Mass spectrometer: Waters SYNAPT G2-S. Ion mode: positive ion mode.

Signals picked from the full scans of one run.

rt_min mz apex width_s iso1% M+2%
8.81 291.068 5.4e3 16 - -
8.81 249.133 5.3e3 35 - -
8.81 796.515 4.6e3 12 - -
8.81 681.191 4.4e3 16 - -
8.81 246.096 3.8e3 21 - -
8.81 779.244 3.8e3 33 - -
8.81 558.293 3.6e3 21 - -
8.81 219.097 3.3e3 25 - -
8.81 153.065 3.3e3 25 - -
8.81 562.322 3.3e3 25 - -
8.81 229.118 3.1e3 21 - -
8.81 180.086 2.8e3 16 - -
8.81 140.069 2.8e3 35 - -
8.81 542.319 2.4e3 21 - -
8.81 340.222 2.4e3 16 - -
8.81 126.055 2.2e3 59 - -
8.81 546.351 2.1e3 21 - -
8.81 398.171 2.0e3 37 - -
8.81 147.113 1.8e3 38 - -
8.81 808.578 1.7e3 30 - -
8.81 199.108 1.5e3 30 - -
8.81 243.168 1.5e3 59 - -
8.81 115.039 1.4e3 16 - -
8.87 518.318 6.3e3 26 - -
8.87 308.217 5.1e3 46 - -
8.87 130.050 4.6e3 30 - -
8.87 383.228 4.4e3 30 - -
8.87 240.232 4.3e3 56 - -
8.87 505.774 3.8e3 30 63 -
8.87 306.117 3.2e3 16 - -
8.87 222.097 2.6e3 16 - -
8.87 167.081 2.5e3 35 - -
8.87 228.116 2.4e3 52 - -
8.87 581.287 1.7e3 25 - -
8.87 611.183 1.6e3 76 - -
8.87 268.263 1.5e3 56 - -
8.94 382.173 4.5e3 21 - -
8.94 217.118 4.4e3 30 - -
8.94 567.383 4.3e3 21 - -
9.02 208.978 7.0e3 22 - -
9.02 408.055 5.5e3 17 - -
9.02 209.038 5.1e3 26 - -
9.02 193.064 4.4e3 17 - -
9.02 370.100 3.7e3 21 - -
9.02 178.041 2.8e3 17 - -
9.02 193.004 2.5e3 17 - -
9.02 182.980 2.4e3 22 - -
9.02 226.059 1.7e3 17 - -
9.08 245.107 7.7e3 26 - -
9.08 392.060 6.9e3 17 - -
9.08 244.075 6.8e3 17 - -
9.08 228.080 6.3e3 26 - -
9.08 236.079 6.0e3 26 - -
9.08 376.086 4.8e3 17 - -
9.08 255.091 2.4e3 21 - -
9.08 113.107 1.9e3 22 - -
9.16 239.113 4.5e3 17 - -
9.16 750.404 1.7e3 22 - -
9.16 220.105 1.5e3 17 - -
9.22 731.395 4.6e3 21 128 -
9.22 204.086 4.1e3 38 - -
9.22 429.115 3.4e3 56 - -
9.22 208.169 3.4e3 38 - -
9.22 610.181 3.0e3 68 - -
9.22 213.123 2.7e3 54 - -
9.22 752.369 2.3e3 17 - -
9.22 310.175 2.3e3 54 - -
9.22 283.121 2.3e3 21 - -
9.22 769.168 2.1e3 25 - -
9.22 572.303 1.9e3 22 - -
9.22 621.158 1.8e3 30 - -
9.22 230.247 1.8e3 26 - -
9.22 120.102 1.7e3 30 - -
9.22 361.365 1.7e3 47 - -
9.22 227.133 1.5e3 33 - -
9.22 169.133 1.5e3 26 - -
9.22 355.069 1.5e3 30 - -
9.22 209.153 1.2e3 26 - -
9.22 348.325 1.1e3 26 - -
9.22 385.090 1.1e3 21 - -
9.22 703.235 1.1e3 17 - -
9.22 194.154 1.1e3 26 - -
9.22 663.451 1.0e3 17 - -
9.22 193.049 1.0e3 21 - -
9.31 684.200 7.2e3 42 - -
9.31 159.113 5.4e3 16 - -
9.31 685.201 5.2e3 42 70 32
9.31 676.235 4.8e3 42 41 -
9.31 786.201 4.2e3 21 49 -
9.31 659.209 4.2e3 38 44 -
9.31 492.259 3.5e3 21 - -
9.31 369.248 2.7e3 35 - -
9.31 120.081 2.6e3 12 - -
9.31 758.313 2.0e3 51 - -
9.31 226.180 1.4e3 30 - -
9.31 334.336 9.4e2 35 - -
9.31 536.161 9.1e2 33 - -
9.37 534.293 7.4e3 26 - -
9.37 526.954 5.5e3 16 - -
9.37 327.033 3.5e3 16 - -
